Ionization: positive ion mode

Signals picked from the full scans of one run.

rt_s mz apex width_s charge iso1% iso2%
434 253.652 4.2e3 3 - - -
434 282.143 4.2e3 5 - - -
434 265.166 3.9e3 4 2 42 -
434 484.251 1.0e4 4 - - -
434 439.235 8.8e3 4 1 28 -
434 502.260 6.0e3 4 1 25 -
434 530.358 3.4e4 3 1 22 -
434 355.284 8.7e3 4 - - -
434 273.667 8.7e3 3 2 51 -
435 209.120 1.5e4 3 2 25 -
435 388.392 5.9e3 3 1 26 -
435 733.402 5.6e3 3 1 45 -
435 441.779 4.2e3 3 - - -
435 463.239 9.3e3 3 1 25 -
435 287.239 7.3e3 3 - - -
435 274.673 5.2e3 4 2 34 -
435 343.196 5.1e3 3 - - -
435 788.609 5.0e3 2 - - -
436 485.112 2.0e4 3 - - -
436 486.109 6.9e3 2 - - -
436 496.340 4.4e3 5 1 19 -
436 445.120 4.1e3 3 1 40 -
436 487.112 5.1e3 3 1 33 -
437 456.404 3.1e4 3 1 24 5
437 437.188 4.3e3 3 - - -
437 301.201 5.2e3 2 1 32 -
437 385.165 3.8e3 3 - - -
437 317.179 2.3e4 3 1 18 -
437 335.150 1.3e4 4 1 21 38
437 538.386 4.1e3 3 - - -
438 482.416 1.4e4 3 1 28 -
438 229.139 3.8e3 4 - - -
438 482.421 1.3e4 2 1 28 -
438 530.292 5.0e3 2 - - -
439 98.961 1.4e4 62 - - -
439 751.414 9.0e3 3 - - -
439 514.327 2.3e4 3 - - -
439 265.650 5.2e3 4 2 35 -
439 354.285 4.1e3 53 - - -
439 534.390 1.4e4 4 1 24 -
439 730.534 4.2e3 4 1 40 -
440 456.226 1.1e4 3 1 19 -
440 246.228 7.3e3 3 - - -
440 100.956 5.7e3 62 - - -
440 355.283 4.0e4 3 1 24 -
440 374.258 2.0e4 3 2 48 -
440 319.195 1.6e4 3 1 18 -
440 423.259 1.3e4 3 1 31 -
440 189.130 8.7e3 3 2 41 -
440 536.409 6.9e3 4 - - -
440 411.203 6.1e3 3 1 27 -
440 507.218 5.0e3 3 - - -
440 461.218 4.0e3 3 - - -
440 366.271 4.0e3 3 2 64 -
440 393.230 8.3e3 3 1 22 -
440 206.106 7.1e3 4 2 24 -
440 523.190 4.9e3 3 - - -
440 539.161 4.7e3 3 - - -
440 360.220 4.2e3 3 - - -
441 335.154 8.0e3 3 - - -
441 340.395 5.3e3 4 - - -
441 686.506 4.3e3 3 1 35 -
441 427.285 1.9e4 3 - - -
442 627.530 8.2e3 2 - - -
442 344.260 7.5e3 4 1 19 -
442 348.285 4.8e3 4 1 22 -
442 326.305 1.8e4 4 1 20 -
442 642.479 4.8e3 3 1 33 -
443 437.194 5.5e3 18 - - -
443 215.092 5.2e3 99 - - -
443 217.104 7.2e3 11 - - -
443 299.256 4.7e3 3 1 22 -
443 186.981 4.5e3 28 - - -
443 516.383 3.9e3 16 - - -
444 143.959 7.8e3 15 - - -
444 149.081 5.1e3 27 - - -
444 229.142 4.6e3 10 - - -
444 361.234 1.5e4 28 - - -
444 184.985 1.1e4 28 - - -
444 472.363 5.5e3 13 1 32 -
444 185.115 4.8e3 29 - - -
444 337.104 4.3e3 17 1 24 -
444 735.415 1.6e4 2 1 34 11
444 496.339 8.2e3 4 1 21 -
444 428.335 6.3e3 23 1 30 -
444 490.424 6.1e3 4 1 33 -
444 201.975 3.8e3 30 - - -
445 133.063 4.5e3 64 - - -
445 354.286 4.4e3 6 - - -
446 308.190 8.9e3 2 1 22 -
446 326.164 5.5e3 3 - - -
446 538.385 1.3e4 3 1 27 -
446 369.187 1.0e4 2 - - -
446 333.238 4.0e3 3 1 33 -
447 536.408 4.0e3 5 - - -
447 723.430 3.9e3 3 - - -
448 351.217 3.2e4 3 1 30 16
448 435.180 1.3e4 4 1 26 -
448 717.416 8.4e3 3 1 45 20
448 768.559 7.3e3 4 - - -
448 383.166 6.2e3 3 1 25 -
448 389.179 5.8e3 2 - - -
448 452.170 5.5e3 5 - - -
448 834.591 4.3e3 5 - - -
448 269.227 4.1e3 3 - - -
448 727.565 4.0e3 2 - - -
448 518.360 2.0e4 3 1 27 6
448 386.168 1.8e4 4 - - -
448 293.226 1.1e4 3 1 22 -
448 329.575 7.7e3 2 - - -
448 247.167 4.5e3 7 - - -
448 453.155 4.8e3 4 1 26 40
449 560.408 6.5e3 4 1 33 -
449 305.247 1.7e4 4 1 19 -
449 480.343 6.6e3 4 - - -
449 217.104 6.0e3 7 - - -
449 705.582 5.2e3 2 - - -
449 338.339 3.8e3 7 - - -
450 679.417 6.3e3 3 1 44 -
450 562.422 4.8e3 4 1 37 -
450 709.493 4.6e3 54 1 31 -
450 343.285 4.5e3 5 - - -
450 354.281 4.4e3 4 - - -
450 332.335 1.4e4 2 - - -
450 280.097 7.8e3 8 - - -
450 310.311 6.8e3 5 - - -
450 151.035 6.6e3 1 - - -
450 100.113 4.7e3 1 - - -
450 132.054 4.1e3 2 - - -
451 256.263 2.0e4 4 1 16 -
451 229.143 4.8e3 2 - - -
452 381.298 1.3e4 3 1 24 -
452 465.257 3.9e3 4 - - -
452 293.178 1.4e4 3 1 18 -
452 299.197 7.4e3 2 - - -
452 336.236 5.5e3 3 - - -
452 334.205 2.3e4 3 1 18 -
452 255.232 1.7e4 3 - - -
452 318.228 1.7e4 3 1 29 14
452 403.282 1.1e4 3 1 24 -
452 378.298 6.4e3 9 1 21 -
452 655.344 4.1e3 2 - - -
453 639.283 6.5e3 10 - - -
453 182.962 4.3e3 65 - - -
453 368.198 1.2e4 3 2 41 -
453 455.181 1.1e4 3 1 23 -
453 159.076 7.1e3 3 - - -
453 377.183 6.1e3 3 2 48 -
453 714.737 6.0e3 2 - - -
453 753.358 4.7e3 2 - - -
454 735.671 1.9e4 2 - - -
454 804.397 7.7e3 3 1 49 -
454 721.185 1.5e4 2 - - -
454 703.447 4.7e3 3 - - -
454 787.409 4.7e3 3 1 42 -
454 411.181 1.3e4 6 1 23 -
455 739.399 4.2e3 3 - - -
455 733.380 3.8e4 2 1 36 -
455 327.217 3.5e4 3 1 33 14
455 565.312 2.1e4 11 1 27 -
455 259.170 1.4e4 2 - - -
455 717.683 1.1e4 2 - - -
455 755.373 8.8e3 3 1 42 93
455 245.224 8.0e3 3 - - -
455 484.436 7.8e3 2 1 27 -
455 358.165 4.8e3 4 - - -
455 429.155 4.6e3 8 - - -
455 163.148 4.2e3 5 - - -
455 575.503 4.1e3 22 - - -
455 786.599 3.5e4 57 - - -
455 341.305 3.1e4 12 1 19 -
455 768.558 3.0e4 3 1 32 -
455 804.549 3.0e4 3 1 33 -
455 235.169 2.9e4 3 1 19 -
455 469.230 2.5e4 3 1 18 -
455 669.417 2.4e4 4 1 36 9
455 687.388 2.2e4 3 1 39 43
455 756.548 1.9e4 4 - - -
455 828.548 1.9e4 3 1 39 -
455 510.451 1.8e4 3 1 30 -
455 207.136 1.6e4 3 1 12 -
455 794.569 1.5e4 3 1 32 30
455 627.533 1.5e4 27 1 42 30
455 675.433 1.5e4 3 1 40 -
455 603.534 1.4e4 17 1 36 -
455 766.569 1.2e4 3 1 27 -
455 830.561 1.1e4 3 1 29 -
455 835.661 1.1e4 3 - - -
455 577.519 9.2e3 7 1 35 -
455 802.534 9.1e3 3 - - -
455 203.180 8.1e3 3 - - -
455 217.158 8.1e3 2 - - -
455 223.170 7.9e3 3 - - -
455 813.682 7.2e3 37 1 48 -
455 645.298 7.0e3 17 1 28 -
455 485.189 7.0e3 3 - - -
455 115.053 6.9e3 3 - - -
455 135.116 6.4e3 5 - - -
455 249.185 6.3e3 3 - - -
455 131.085 6.0e3 3 - - -
455 177.163 5.9e3 3 - - -
455 209.154 5.2e3 3 - - -
455 171.117 4.9e3 3 - - -
455 121.100 4.8e3 4 - - -
455 91.054 4.4e3 3 - - -
455 189.125 4.3e3 3 - - -
455 105.070 4.2e3 3 - - -
455 625.517 4.1e3 14 1 42 -
455 145.100 4.1e3 3 - - -
455 876.570 4.0e3 3 1 40 64
455 822.527 4.0e3 3 1 35 -
455 792.567 3.9e3 3 - - -
455 193.121 3.9e3 3 - - -
456 270.279 3.6e4 3 - - -
456 407.256 3.4e4 8 1 18 -
456 447.248 2.6e4 11 1 19 -
456 118.065 2.3e4 16 - - -
456 788.616 2.0e4 53 1 39 -
456 605.551 1.6e4 12 1 35 -
456 417.198 1.3e4 4 1 17 -
456 705.585 1.3e4 39 1 33 -
456 766.562 1.0e4 3 1 31 -
456 365.168 9.3e3 4 - - -
456 245.227 8.7e3 4 1 22 -
456 128.061 7.5e3 3 - - -
456 848.541 7.0e3 4 1 47 95
456 185.130 5.4e3 2 - - -
456 744.555 5.4e3 3 - - -
456 191.179 5.0e3 3 - - -
456 791.561 4.6e3 3 - - -
456 169.026 4.3e3 6 - - -
456 175.147 4.3e3 3 - - -
456 346.273 4.3e3 4 - - -
456 741.535 3.9e3 3 - - -
456 149.094 3.8e3 2 - - -
456 713.447 3.8e3 3 - - -
456 480.343 1.8e4 3 1 22 -
456 359.166 9.7e3 4 - - -
456 772.585 5.3e3 47 - - -
456 601.518 3.8e3 14 1 29 -
457 633.519 4.8e3 4 1 37 -
457 673.470 6.6e3 2 - - -
457 425.287 9.2e3 3 1 19 -
457 742.507 8.9e3 3 - - -
457 415.236 7.9e3 3 - - -
457 283.282 5.0e3 5 - - -
458 133.064 4.0e3 4 - - -
459 229.139 5.0e3 18 - - -
459 713.440 4.3e3 4 - - -
459 149.082 4.6e3 4 - - -
459 387.182 3.0e4 3 1 20 28
459 369.208 2.5e4 2 1 20 -
459 217.107 6.4e3 3 - - -
459 229.142 4.8e3 6 - - -
459 353.232 4.0e3 2 - - -
460 506.360 6.6e3 5 - - -
461 437.195 1.1e4 13 - - -
461 443.216 8.5e3 2 1 21 -
461 650.417 4.7e3 3 1 49 -
461 376.319 1.0e4 4 1 25 -
461 259.242 5.8e3 3 - - -
461 133.101 4.6e3 1 - - -
461 757.389 3.9e3 3 1 48 -
461 319.195 4.0e4 3 1 17 -
461 469.231 3.4e4 3 1 20 -
461 756.546 3.2e4 3 1 24 -
461 828.550 3.0e4 3 1 37 -
461 835.662 1.7e4 3 - - -
461 393.200 1.7e4 3 1 18 -
461 802.532 1.7e4 3 - - -
461 830.561 1.6e4 3 1 29 -
461 790.559 1.3e4 3 1 33 -
461 848.540 1.3e4 4 1 37 -
461 850.550 1.3e4 3 1 31 16
461 360.221 1.1e4 3 - - -
461 335.164 1.0e4 5 1 22 -
461 836.611 9.5e3 3 - - -
461 189.164 8.2e3 3 - - -
461 175.147 8.2e3 3 - - -
461 461.185 7.9e3 2 - - -
461 796.582 7.6e3 3 - - -
461 741.534 7.5e3 3 - - -
461 161.132 7.1e3 3 - - -
461 193.159 6.8e3 3 - - -
461 341.160 6.7e3 5 - - -
461 822.527 6.7e3 3 1 33 -
461 876.569 6.2e3 3 1 39 68
461 207.174 6.0e3 3 - - -
461 764.546 5.9e3 3 1 29 -
461 149.132 5.8e3 2 - - -
461 858.596 5.8e3 3 - - -
461 147.116 5.7e3 3 - - -
461 179.143 5.7e3 3 - - -
461 303.217 5.4e3 3 - - -
461 689.403 5.3e3 3 1 35 33
461 744.561 5.0e3 9 - - -
461 941.609 5.0e3 3 1 56 47
461 221.227 4.5e3 3 - - -
461 793.547 4.3e3 2 - - -
461 837.675 4.3e3 3 - - -
461 365.200 4.1e3 2 - - -
461 723.494 4.0e3 3 - - -
461 782.851 3.9e3 2 - - -
461 165.124 3.8e3 3 - - -
462 794.572 2.5e4 3 1 34 -
462 707.374 1.8e4 3 1 35 40
462 766.564 1.7e4 3 1 32 -
462 344.242 1.2e4 3 1 30 14
462 639.390 1.2e4 3 1 38 48
462 495.246 1.0e4 3 1 23 -
462 742.534 7.5e3 3 - - -
462 778.537 7.2e3 3 - - -
462 816.584 6.6e3 3 1 31 -
462 792.581 6.1e3 3 - - -
462 740.551 5.5e3 3 - - -
462 163.147 5.4e3 3 - - -
462 854.561 5.0e3 3 1 35 -
462 473.141 4.9e3 3 - - -
462 803.522 4.9e3 3 - - -
462 798.535 4.7e3 2 - - -
462 824.548 4.5e3 3 - - -
462 775.361 4.3e3 3 - - -
462 414.270 4.1e3 27 - - -
462 900.564 3.8e3 3 - - -
462 818.597 3.8e3 3 - - -
462 406.263 6.7e3 51 - - -
462 546.487 6.2e3 3 1 38 -
462 362.237 5.0e3 3 - - -
462 709.493 4.9e3 14 - - -
462 379.282 9.3e3 3 - - -
463 441.251 1.1e4 3 1 23 -
463 425.281 4.8e3 4 - - -
463 247.241 1.2e4 3 1 20 -
463 266.254 6.6e3 3 - - -
463 401.281 4.6e3 5 1 24 -
463 283.265 4.2e3 2 - - -
463 133.064 3.9e3 26 - - -
463 429.299 1.4e4 3 1 24 -
464 538.343 7.9e3 26 - - -
464 363.265 6.3e3 3 2 50 -
464 626.394 5.6e3 27 - - -
464 415.236 2.7e4 3 - - -
464 350.258 8.5e3 3 2 38 -
464 649.469 6.9e3 3 1 36 -
464 205.632 5.8e3 3 - - -
464 239.237 5.8e3 4 - - -
464 239.234 5.6e3 3 - - -
465 353.265 2.1e4 3 - - -
465 125.085 7.7e3 26 - - -
465 399.257 6.8e3 5 - - -
465 485.359 6.0e3 3 1 30 -
465 354.284 7.1e3 29 - - -
465 416.239 5.5e3 4 - - -
467 794.586 4.2e3 4 - - -
467 229.142 5.6e3 3 - - -
467 510.354 1.5e4 3 1 23 -
467 166.106 4.0e3 43 - - -
468 210.127 8.6e3 3 1 15 -
468 383.278 4.3e3 48 - - -
468 472.359 4.0e3 5 - - -
468 217.107 5.5e3 4 - - -
468 574.384 9.9e3 4 1 31 -
468 256.263 4.1e3 3 - - -
468 552.401 2.5e4 3 1 27 -
469 375.227 2.2e4 3 - - -
469 331.262 1.8e4 3 1 21 -
469 441.252 2.9e4 3 1 22 -
469 425.277 7.1e3 3 1 32 -
469 481.202 4.3e3 4 - - -
469 385.260 4.1e3 3 2 49 -
470 247.241 2.6e4 3 1 16 -
470 536.370 2.6e4 3 - - -
470 376.273 1.3e4 3 2 53 -
470 558.352 1.0e4 4 - - -
470 744.564 6.3e3 5 - - -
470 362.237 6.0e3 12 - - -
470 822.466 4.6e3 3 - - -
470 481.208 4.5e3 3 - - -
470 227.627 4.0e3 5 - - -
470 743.560 4.0e3 3 - - -
471 578.417 2.2e4 4 1 26 -
471 538.482 3.9e3 3 1 35 -
471 512.501 2.1e4 4 1 32 5
471 494.317 9.4e3 31 - - -
471 289.250 6.7e3 3 - - -
471 366.188 6.2e3 4 - - -
471 351.226 1.7e4 3 1 18 -
471 600.398 9.7e3 3 1 32 -
471 345.210 7.2e3 3 1 22 -
472 794.573 5.9e3 9 - - -
472 766.560 5.3e3 3 - - -
472 371.099 1.3e4 2 1 32 20
472 355.069 1.0e4 2 1 34 -
472 166.102 4.1e3 5 - - -
473 141.984 3.8e4 25 - - -
473 559.130 1.9e4 3 1 43 31
473 387.304 6.3e3 3 1 22 -
473 165.991 9.1e3 35 - - -
473 90.508 3.5e4 23 - - -
473 91.505 1.2e4 23 - - -
